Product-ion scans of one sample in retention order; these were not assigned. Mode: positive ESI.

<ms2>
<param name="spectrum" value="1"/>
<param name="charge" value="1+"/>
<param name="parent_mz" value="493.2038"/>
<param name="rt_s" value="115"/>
<mzs>82.9234 137.0597 154.0864 162.8260 250.2435 324.0628 333.9459 333.9872 342.0693 421.5097</mzs>
<intensities>4.90 77.25 100.00 4.51 4.33 7.84 5.45 16.58 5.48 7.17</intensities>
</ms2>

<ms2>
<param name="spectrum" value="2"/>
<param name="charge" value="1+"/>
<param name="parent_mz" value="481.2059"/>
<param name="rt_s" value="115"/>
<mzs>277.1297 302.1252 319.1515 481.2052</mzs>
<intensities>17.92 8.16 100.00 31.86</intensities>
</ms2>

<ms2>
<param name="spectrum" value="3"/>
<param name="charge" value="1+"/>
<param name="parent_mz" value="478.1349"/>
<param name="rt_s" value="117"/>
<mzs>57.0736 69.9315 95.1332 137.0601 147.0450 164.0710 192.0648 251.0691 265.0860 278.0826 283.0954 293.0806 299.0917 300.1210 307.0464 310.1075 311.0918 328.1184 328.1562 353.4331 405.4492</mzs>
<intensities>4.13 4.14 4.12 9.71 5.13 7.57 4.51 5.51 9.08 7.61 19.47 47.88 20.95 4.74 4.87 51.27 93.95 100.00 6.84 4.03 4.42</intensities>
</ms2>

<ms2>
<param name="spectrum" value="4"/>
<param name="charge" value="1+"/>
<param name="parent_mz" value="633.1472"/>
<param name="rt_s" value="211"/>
<mzs>81.9390 156.8692 213.1841 381.0252 411.0369 441.0501 454.2595 459.0592 471.0600 477.0774 495.0899 513.0974 525.1005 543.1005 544.9752 597.1218 615.1317 633.1405</mzs>
<intensities>4.37 4.39 4.56 7.29 9.23 18.08 5.64 6.94 7.95 5.86 13.76 21.28 21.39 20.58 5.01 17.61 66.60 100.00</intensities>
</ms2>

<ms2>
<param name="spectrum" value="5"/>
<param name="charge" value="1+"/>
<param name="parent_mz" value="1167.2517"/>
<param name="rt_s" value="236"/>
<mzs>381.0273 399.0385 411.0384 423.0381 429.0500 441.0494 453.0515 459.0593 465.0471 471.0606 483.0614 495.0616 501.0692 513.0708 531.0807 543.0813 561.0931 567.0771 585.0925 603.1034 1167.2523</mzs>
<intensities>5.56 5.27 7.95 10.53 8.38 42.63 15.98 13.35 4.46 23.89 15.12 4.61 7.59 73.44 32.25 100.00 4.14 5.94 8.72 57.47 4.14</intensities>
</ms2>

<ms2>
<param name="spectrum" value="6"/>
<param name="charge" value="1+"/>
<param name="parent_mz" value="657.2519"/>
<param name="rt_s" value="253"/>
<mzs>127.0392 177.0548 319.1516 321.0972 339.1078</mzs>
<intensities>4.80 100.00 20.03 15.11 25.83</intensities>
</ms2>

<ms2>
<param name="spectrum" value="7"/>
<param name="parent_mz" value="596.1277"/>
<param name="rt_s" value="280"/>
<mzs>325.0712 337.0703 391.0815 392.0849 409.0924 410.0959 411.0384 421.0914 422.0947 429.0498 439.1025 440.1071 441.0493 457.1123 458.1175 481.1139 482.1174 494.1169 495.0605 506.1161 512.1278 513.0706 524.1279 531.0819 541.1353 542.1388 559.1461 560.1488</mzs>
<intensities>31.05 42.46 38.40 35.62 72.31 73.14 50.29 33.01 31.27 73.05 64.79 51.76 65.72 86.52 57.47 59.67 82.96 40.58 34.35 35.47 39.06 98.68 66.06 73.97 42.94 88.82 46.85 100.00</intensities>
</ms2>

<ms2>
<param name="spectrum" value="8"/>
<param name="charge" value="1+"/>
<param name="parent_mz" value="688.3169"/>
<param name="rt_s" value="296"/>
<mzs>191.0702 398.2145 410.1769 428.1893 526.2637 688.3160</mzs>
<intensities>5.62 47.49 4.71 10.81 100.00 60.69</intensities>
</ms2>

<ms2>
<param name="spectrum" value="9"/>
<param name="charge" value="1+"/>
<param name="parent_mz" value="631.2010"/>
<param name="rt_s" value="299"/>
<mzs>61.0750 110.8731 167.2158 177.0547 198.9504 289.2880 292.7627 383.1458 545.1992 545.6667 569.1929 587.2093 631.1934</mzs>
<intensities>3.97 3.38 4.09 6.26 3.89 3.91 3.96 8.61 14.93 4.50 4.95 78.32 100.00</intensities>
</ms2>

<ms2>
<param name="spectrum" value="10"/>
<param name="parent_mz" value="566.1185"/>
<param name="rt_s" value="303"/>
<mzs>337.0703 379.0809 380.0836 391.0814 392.0856 409.0923 410.0959 411.0387 423.0411 427.1028 428.1074 429.0497 441.0507 459.0610 476.1051 481.1159 482.1178 483.0629 493.1133 494.1158 497.0917 500.1274 501.0726 511.1249 512.1274 529.1345 530.1385 548.1589</mzs>
<intensities>15.49 29.86 17.85 32.37 41.04 41.06 47.31 13.55 17.83 22.09 19.45 15.41 58.15 20.83 22.94 33.08 66.46 22.42 26.12 62.06 23.97 19.06 21.22 41.14 100.00 13.01 62.94 17.09</intensities>
</ms2>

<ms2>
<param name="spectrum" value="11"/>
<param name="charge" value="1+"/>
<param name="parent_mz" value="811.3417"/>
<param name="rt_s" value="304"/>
<mzs>208.0983 442.1982 446.1711 447.1820 448.1866 464.1826 506.1928 524.2034 571.2540 599.2515 617.2606 649.2897</mzs>
<intensities>4.27 11.69 15.43 5.53 4.97 10.54 5.42 100.00 9.66 4.07 14.65 29.27</intensities>
</ms2>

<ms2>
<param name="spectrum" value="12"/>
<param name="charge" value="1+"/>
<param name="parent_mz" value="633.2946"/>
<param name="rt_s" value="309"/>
<mzs>337.1186 339.1346 369.1447 371.1604 414.1823 416.1979 432.1919 442.1778 460.1870 480.2133 492.2130 601.2658</mzs>
<intensities>23.36 46.44 45.31 36.43 4.03 12.55 26.42 6.46 100.00 39.18 44.19 7.87</intensities>
</ms2>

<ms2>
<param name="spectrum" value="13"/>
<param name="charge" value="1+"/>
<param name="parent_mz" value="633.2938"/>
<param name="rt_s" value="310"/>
<mzs>147.0443 337.1186 339.1342 369.1448 371.1606 416.1973 432.1915 460.1875 480.2125 492.2126 601.2662</mzs>
<intensities>4.17 21.84 58.74 27.83 100.00 4.24 15.58 59.67 30.27 25.49 7.32</intensities>
</ms2>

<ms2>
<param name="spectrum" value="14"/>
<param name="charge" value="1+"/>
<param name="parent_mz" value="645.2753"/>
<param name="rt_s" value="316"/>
<mzs>177.0545 204.0871 235.1696 347.0921 401.2067 483.2186 645.2717</mzs>
<intensities>5.55 3.74 14.14 3.02 3.24 11.96 100.00</intensities>
</ms2>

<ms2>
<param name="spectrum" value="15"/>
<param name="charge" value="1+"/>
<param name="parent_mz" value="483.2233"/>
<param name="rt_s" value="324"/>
<mzs>69.0342 81.0706 85.0290 95.0856 97.0300 97.0439 103.0394 109.0287 109.1014 121.1015 127.0390 132.0991 135.1165 147.0810 164.1777 175.1119 175.1480 177.0553 177.1639 189.1639 217.1592 217.9887 235.1690 289.0530 333.9897 385.1663 465.2101 483.2267</mzs>
<intensities>5.26 6.67 12.45 9.18 4.63 5.42 9.47 7.76 8.37 7.88 32.32 5.21 6.41 7.37 5.40 9.14 7.23 10.46 5.60 17.41 56.88 5.08 60.30 29.88 7.51 5.63 27.71 100.00</intensities>
</ms2>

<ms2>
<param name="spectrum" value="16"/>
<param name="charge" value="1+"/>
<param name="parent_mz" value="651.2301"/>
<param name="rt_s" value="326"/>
<mzs>295.0603 307.0608 311.0546 325.0708 337.0708 341.0665 365.0647 365.1016 391.0814 393.0979 395.0764 403.0816 407.0760 409.0930 421.0915 425.0877 427.1026 439.1030 443.0970 445.0914 457.1133 461.1083 475.1063 495.1276 505.1119 523.1245 541.1342 559.1445</mzs>
<intensities>9.31 8.07 32.67 19.40 15.05 49.27 35.47 8.67 15.39 19.64 27.69 10.08 21.68 12.71 67.72 40.65 17.30 62.21 71.92 8.09 16.60 100.00 12.61 11.76 21.41 40.33 35.06 8.93</intensities>
</ms2>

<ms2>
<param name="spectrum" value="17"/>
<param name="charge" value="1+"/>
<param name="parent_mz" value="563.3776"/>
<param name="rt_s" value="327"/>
<mzs>129.0553 177.0545 177.0884 193.1204 207.0990 223.1306 251.1259 253.1411 283.1504 329.1930 333.9649 333.9990 369.2237 431.8002</mzs>
<intensities>4.28 5.35 85.01 11.93 100.00 46.12 5.50 71.09 21.79 14.23 8.50 5.21 7.09 4.10</intensities>
</ms2>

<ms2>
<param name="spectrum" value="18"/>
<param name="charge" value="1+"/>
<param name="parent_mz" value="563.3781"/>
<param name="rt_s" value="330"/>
<mzs>81.9512 91.0549 177.0550 177.0885 193.1205 207.0991 223.1305 253.1406 283.1505 291.1956 299.1844 313.0719 314.0744 315.0774 329.1939 333.9470 333.9836 334.0167 350.3582 354.1201 357.2262 369.2256 533.1964</mzs>
<intensities>4.28 5.12 4.77 100.00 10.55 99.32 62.89 67.53 23.45 4.38 4.96 4.96 4.90 4.97 11.73 5.37 6.47 7.98 4.02 4.63 4.97 6.80 4.03</intensities>
</ms2>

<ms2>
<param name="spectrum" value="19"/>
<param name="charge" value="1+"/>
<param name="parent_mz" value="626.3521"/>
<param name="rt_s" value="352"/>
<mzs>82.9141 109.0293 119.8787 307.3419 334.0221 338.0799 350.2303 414.2103 433.2263 464.1488 464.2984 512.2837 608.3428 626.3519</mzs>
<intensities>1.38 1.14 0.96 1.16 1.57 1.16 10.03 15.82 1.16 1.49 4.87 12.28 1.33 100.00</intensities>
</ms2>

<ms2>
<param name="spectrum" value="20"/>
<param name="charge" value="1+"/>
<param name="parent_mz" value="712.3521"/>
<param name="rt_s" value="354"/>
<mzs>252.1574 290.0877 350.2308 464.2991 483.1855 668.3595 712.3534</mzs>
<intensities>17.03 10.00 16.78 100.00 6.04 11.65 37.99</intensities>
</ms2>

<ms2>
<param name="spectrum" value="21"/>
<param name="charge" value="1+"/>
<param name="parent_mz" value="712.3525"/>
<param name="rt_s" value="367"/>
<mzs>64.9101 245.0322 311.7939 342.1517 456.2223 463.8777 464.1472 464.2971 554.2935 626.3498 668.3624 712.3519</mzs>
<intensities>5.06 5.05 5.95 8.73 17.52 5.18 8.74 14.75 14.37 8.78 51.22 100.00</intensities>
</ms2>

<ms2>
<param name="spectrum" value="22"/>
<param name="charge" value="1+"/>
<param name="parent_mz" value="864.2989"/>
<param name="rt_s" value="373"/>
<mzs>99.9587 126.0552 162.1208 168.0667 239.0920 272.0761 290.0872 308.0978 333.9091 333.9482 333.9822 358.3824 677.0219</mzs>
<intensities>5.04 39.89 4.12 19.41 4.28 25.59 100.00 16.31 6.05 8.80 7.67 6.06 4.51</intensities>
</ms2>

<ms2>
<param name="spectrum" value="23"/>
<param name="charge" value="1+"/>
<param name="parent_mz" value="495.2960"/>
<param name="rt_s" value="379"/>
<mzs>73.0292 81.0707 85.0290 91.0396 93.0704 95.0861 97.0290 107.0861 121.1015 133.1015 135.1172 145.1014 147.1169 159.1175 161.1334 171.1163 173.1328 259.2055 301.2170 325.2166 333.2429 367.2280 375.2550 385.2396 441.2627 459.2742 477.2827 495.3016</mzs>
<intensities>22.27 27.22 42.07 39.45 33.91 21.30 26.22 25.24 28.03 32.03 27.81 29.05 25.51 25.24 22.94 25.37 21.73 38.82 27.03 21.96 62.01 32.67 25.81 23.39 67.92 53.61 47.66 100.00</intensities>
</ms2>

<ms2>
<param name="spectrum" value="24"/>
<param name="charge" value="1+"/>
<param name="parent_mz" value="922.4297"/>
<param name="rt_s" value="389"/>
<mzs>82.9204 86.0608 127.0389 214.1792 304.0616 310.2380 328.2488 333.9955 405.4965 426.3216 462.2329 511.6679 532.3083 576.3012 670.3276 674.3774 725.2412 746.7899 844.0325</mzs>
<intensities>5.10 5.79 6.26 9.90 4.30 7.45 100.00 13.26 5.21 31.88 6.67 5.14 4.98 56.10 7.17 30.66 4.62 4.50 5.77</intensities>
</ms2>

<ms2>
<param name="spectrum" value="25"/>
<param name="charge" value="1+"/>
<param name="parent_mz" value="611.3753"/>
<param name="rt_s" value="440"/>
<mzs>135.1163 241.1961 305.0533 336.2321 347.1806 433.2538 435.1423 465.2823 493.2741 569.2950 579.3493 611.3745</mzs>
<intensities>1.82 1.86 1.87 1.77 18.20 17.70 2.92 6.23 24.17 1.99 6.30 100.00</intensities>
</ms2>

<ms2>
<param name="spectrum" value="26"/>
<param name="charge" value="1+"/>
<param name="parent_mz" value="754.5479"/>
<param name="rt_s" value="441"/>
<mzs>74.0608 81.0702 121.1020 184.0732 243.0641 261.2213 314.2692 324.8944 332.2796 419.9786 493.6966 740.7627 754.5476</mzs>
<intensities>11.28 4.89 4.93 6.06 4.00 4.57 29.79 4.15 100.00 4.12 4.77 4.37 59.18</intensities>
</ms2>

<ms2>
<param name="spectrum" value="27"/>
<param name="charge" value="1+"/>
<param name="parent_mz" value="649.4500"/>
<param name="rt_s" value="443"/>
<mzs>177.0885 193.1203 207.0992 223.1304 253.1410 269.1724 299.1830 334.0413 334.0754 369.2252</mzs>
<intensities>86.47 32.71 49.63 100.00 67.92 7.21 10.23 5.88 4.35 4.28</intensities>
</ms2>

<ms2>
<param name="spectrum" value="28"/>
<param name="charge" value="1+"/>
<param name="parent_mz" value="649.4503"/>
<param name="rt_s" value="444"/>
<mzs>177.0886 193.1198 207.0991 223.1305 253.1410 269.1732 283.1521 299.1818</mzs>
<intensities>89.89 32.93 50.44 100.00 61.91 7.29 6.02 8.01</intensities>
</ms2>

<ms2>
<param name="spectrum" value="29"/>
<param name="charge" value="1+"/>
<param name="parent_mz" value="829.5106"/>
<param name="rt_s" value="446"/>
<mzs>197.8563 223.8996 236.8387 334.0748 381.8102 425.1801 519.2906 551.2783 551.4201 670.3262 703.4052 731.9502 746.2587 829.5085</mzs>
<intensities>5.09 5.22 4.71 8.09 4.79 7.92 28.44 13.40 5.61 7.29 22.50 5.90 8.18 100.00</intensities>
</ms2>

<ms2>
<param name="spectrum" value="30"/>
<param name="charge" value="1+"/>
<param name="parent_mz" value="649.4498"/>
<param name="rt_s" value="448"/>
<mzs>59.0500 131.1069 177.0885 193.1199 207.0991 223.1304 253.1408 269.1723 283.1510 299.1829 369.2250</mzs>
<intensities>4.18 4.30 88.09 34.55 48.78 100.00 62.94 9.40 4.73 9.10 4.80</intensities>
</ms2>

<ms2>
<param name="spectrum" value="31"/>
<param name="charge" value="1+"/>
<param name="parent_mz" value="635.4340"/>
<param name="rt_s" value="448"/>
<mzs>59.0499 131.1067 163.0729 177.0885 179.1040 193.1198 207.0991 209.1148 223.1304 239.1251 253.1408 255.1564 285.1669 369.2258</mzs>
<intensities>4.02 7.78 21.95 100.00 27.83 34.13 43.97 9.32 89.99 21.58 37.72 4.73 4.24 4.28</intensities>
</ms2>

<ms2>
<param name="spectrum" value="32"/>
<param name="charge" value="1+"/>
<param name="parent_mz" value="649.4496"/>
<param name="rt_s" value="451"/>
<mzs>59.0500 131.1069 177.0885 193.1198 207.0990 223.1303 253.1408 269.1718 299.1826 369.2243</mzs>
<intensities>4.21 5.67 97.85 38.23 55.42 100.00 62.84 9.17 8.82 5.75</intensities>
</ms2>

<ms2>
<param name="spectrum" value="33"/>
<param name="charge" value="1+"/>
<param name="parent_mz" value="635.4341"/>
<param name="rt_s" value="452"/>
<mzs>59.0499 131.1069 163.0728 177.0885 179.1041 193.1198 207.0991 209.1152 223.1304 239.1251 251.1252 253.1409 255.1559 285.1676 369.2247</mzs>
<intensities>4.09 6.37 23.57 100.00 31.03 34.55 46.83 8.69 87.74 16.99 4.05 36.69 4.33 4.41 4.48</intensities>
</ms2>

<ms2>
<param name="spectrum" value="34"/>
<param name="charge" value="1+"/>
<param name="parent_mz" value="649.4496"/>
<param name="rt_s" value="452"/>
<mzs>59.0500 131.1069 177.0885 193.1199 207.0991 223.1303 253.1409 269.1718 299.1828 369.2251</mzs>
<intensities>4.32 5.46 95.61 37.77 56.54 100.00 61.13 8.50 7.56 5.69</intensities>
</ms2>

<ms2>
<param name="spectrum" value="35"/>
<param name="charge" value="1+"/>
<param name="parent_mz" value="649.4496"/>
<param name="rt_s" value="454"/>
<mzs>131.1068 177.0885 193.1199 207.0991 223.1304 253.1408 269.1719 299.1832 369.2256</mzs>
<intensities>5.27 100.00 39.04 56.59 97.75 60.01 6.17 6.15 5.77</intensities>
</ms2>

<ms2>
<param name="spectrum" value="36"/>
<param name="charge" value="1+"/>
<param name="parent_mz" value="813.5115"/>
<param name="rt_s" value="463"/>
<mzs>91.0394 184.0736 185.0769 317.2100 335.2577 519.2930 535.2881 813.5126</mzs>
<intensities>1.38 27.12 3.59 1.23 1.17 21.34 18.41 100.00</intensities>
</ms2>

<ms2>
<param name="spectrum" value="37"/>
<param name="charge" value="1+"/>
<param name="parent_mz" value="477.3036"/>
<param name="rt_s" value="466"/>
<mzs>177.0885 207.0990 253.1408 283.1515 329.1934</mzs>
<intensities>61.28 100.00 26.98 37.11 21.53</intensities>
</ms2>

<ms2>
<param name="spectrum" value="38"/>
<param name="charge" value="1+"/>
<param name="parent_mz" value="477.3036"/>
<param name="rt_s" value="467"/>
<mzs>177.0885 207.0991 253.1408 283.1516 329.1934</mzs>
<intensities>58.15 100.00 27.71 41.31 23.77</intensities>
</ms2>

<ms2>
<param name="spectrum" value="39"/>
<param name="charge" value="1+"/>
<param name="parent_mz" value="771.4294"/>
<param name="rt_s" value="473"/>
<mzs>173.0963 177.0882 184.0737 191.1073 193.1196 205.1224 207.0982 223.1299 235.1325 307.1730 313.1403 323.1257 325.1418 501.2617 513.2610 515.2787 529.2551 545.2498 557.2524 559.2690 561.2844 589.2788 591.2951 621.3063 747.7698</mzs>
<intensities>10.29 17.33 15.94 14.31 4.35 7.89 5.91 4.94 6.80 5.11 7.90 7.85 16.93 9.50 13.77 14.66 4.96 100.00 23.77 18.98 5.90 20.79 23.01 31.59 4.56</intensities>
</ms2>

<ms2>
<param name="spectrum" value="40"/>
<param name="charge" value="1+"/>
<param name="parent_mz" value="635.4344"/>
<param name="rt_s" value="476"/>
<mzs>131.1067 163.0727 177.0885 179.1041 193.1199 207.0992 209.1147 223.1304 239.1249 253.1408 255.1566 269.1710 369.2257</mzs>
<intensities>4.58 23.83 100.00 28.78 30.86 42.70 10.18 83.64 19.45 41.31 7.21 5.33 4.26</intensities>
</ms2>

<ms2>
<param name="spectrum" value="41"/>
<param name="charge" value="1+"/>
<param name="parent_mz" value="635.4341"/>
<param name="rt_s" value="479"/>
<mzs>59.0499 131.1070 163.0728 177.0885 179.1041 193.1198 207.0991 209.1147 223.1303 239.1251 251.1259 253.1408 255.1568 325.1979 369.2249</mzs>
<intensities>4.48 5.41 24.08 100.00 30.52 30.47 47.27 9.16 90.28 16.97 4.67 40.70 4.99 4.17 4.60</intensities>
</ms2>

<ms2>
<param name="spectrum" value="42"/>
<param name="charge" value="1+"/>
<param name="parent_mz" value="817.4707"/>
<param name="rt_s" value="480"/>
<mzs>60.0452 71.0499 135.0807 173.0966 177.0885 191.1069 193.1192 205.1227 207.0991 223.1303 235.1329 253.1411 262.2535 283.1519 329.1935 397.2014 559.2668 561.2828 591.2935 619.5853 635.3194 637.5967 645.3376 655.6071 677.3640 689.3699</mzs>
<intensities>6.00 4.37 4.61 7.82 63.28 62.99 4.83 8.40 100.00 6.60 12.72 29.54 4.40 52.64 20.50 8.53 11.94 5.69 11.16 4.48 7.39 19.19 10.33 5.24 4.49 5.88</intensities>
</ms2>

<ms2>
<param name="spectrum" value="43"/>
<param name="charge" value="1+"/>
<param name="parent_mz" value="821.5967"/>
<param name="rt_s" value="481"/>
<mzs>59.0500 131.1069 177.0885 193.1198 207.0992 209.1512 223.1304 239.1616 309.2034</mzs>
<intensities>5.12 5.43 61.38 100.00 5.47 12.27 64.75 19.64 4.81</intensities>
</ms2>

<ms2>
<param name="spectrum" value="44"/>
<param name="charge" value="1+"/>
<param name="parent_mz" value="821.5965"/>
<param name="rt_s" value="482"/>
<mzs>59.0500 131.1068 177.0885 193.1199 207.0995 209.1511 223.1304 239.1616 309.2036</mzs>
<intensities>5.11 5.76 62.01 100.00 5.68 11.07 60.40 16.83 5.39</intensities>
</ms2>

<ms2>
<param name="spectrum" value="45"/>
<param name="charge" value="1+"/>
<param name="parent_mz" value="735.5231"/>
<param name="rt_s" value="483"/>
<mzs>59.0500 131.1068 177.0885 193.1199 207.0991 223.1304 239.1611 253.1408 269.1723</mzs>
<intensities>4.35 5.23 81.59 71.04 21.22 100.00 6.23 17.44 9.70</intensities>
</ms2>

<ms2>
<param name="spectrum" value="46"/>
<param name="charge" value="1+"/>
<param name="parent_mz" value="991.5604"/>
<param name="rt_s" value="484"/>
<mzs>347.0949 363.0901 405.1366 463.1423 519.2911 533.2138 535.1635 547.2361 591.2268 631.2592 681.3461 691.4077 711.3185 713.3351 740.3586 753.3669 767.3790 781.3995 795.4114 809.4284 823.4474 824.4531 853.4559 863.4736 864.4863 905.4867 973.5500 991.5590</mzs>
<intensities>31.74 28.54 10.46 13.46 8.53 8.29 12.57 23.12 9.08 8.81 68.75 9.59 8.72 9.48 38.13 32.03 12.60 15.17 14.23 14.75 24.46 28.32 25.71 10.74 12.57 23.16 75.10 100.00</intensities>
</ms2>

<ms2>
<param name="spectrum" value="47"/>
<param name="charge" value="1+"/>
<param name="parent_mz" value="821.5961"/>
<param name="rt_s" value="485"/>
<mzs>59.0500 131.1069 177.0885 193.1199 207.0989 209.1511 223.1304 239.1616 309.2038</mzs>
<intensities>4.61 5.78 63.87 100.00 6.23 11.49 64.06 19.56 5.08</intensities>
</ms2>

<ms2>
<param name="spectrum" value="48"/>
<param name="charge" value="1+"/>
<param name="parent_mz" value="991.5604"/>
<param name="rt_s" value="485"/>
<mzs>347.0949 363.0900 463.1419 477.1580 519.2922 533.2167 535.1642 587.2680 659.2858 681.3461 731.4356 740.3580 753.3680 767.3813 781.3994 795.4132 809.4300 823.4452 824.4493 853.4562 863.4756 864.4840 881.4870 893.4889 896.4745 905.4839 973.5511 991.5580</mzs>
<intensities>33.45 27.25 11.18 8.67 10.59 14.47 12.24 15.62 8.77 73.63 13.72 19.40 43.77 22.81 9.82 15.91 33.08 13.15 12.05 11.85 32.67 50.93 19.75 15.83 25.76 21.36 60.25 100.00</intensities>
</ms2>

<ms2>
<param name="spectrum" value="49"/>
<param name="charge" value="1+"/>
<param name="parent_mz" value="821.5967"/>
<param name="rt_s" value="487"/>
<mzs>59.0500 131.1068 177.0885 193.1199 207.0989 209.1511 223.1303 239.1615 309.2037</mzs>
<intensities>4.50 5.68 58.15 100.00 5.23 11.93 58.15 18.02 4.89</intensities>
</ms2>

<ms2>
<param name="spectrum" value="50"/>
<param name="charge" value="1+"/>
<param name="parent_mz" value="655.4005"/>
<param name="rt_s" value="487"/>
<mzs>351.1920 509.3065 595.3796 637.5986 655.4001</mzs>
<intensities>3.29 64.01 32.40 2.77 100.00</intensities>
</ms2>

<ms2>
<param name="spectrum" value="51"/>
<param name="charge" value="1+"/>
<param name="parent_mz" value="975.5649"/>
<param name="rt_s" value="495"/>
<mzs>347.0944 405.1358 519.2938 535.2866 681.3464 697.3404 813.5114 975.5645</mzs>
<intensities>0.96 0.83 1.52 1.32 11.32 12.98 3.45 100.00</intensities>
</ms2>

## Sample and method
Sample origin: Mucuna pruriens
Acquired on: Orbitrap Fusion
Sample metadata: material: leaf; setting: botanical garden, adult live plants
Title: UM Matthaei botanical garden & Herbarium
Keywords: Plant peptides
Repository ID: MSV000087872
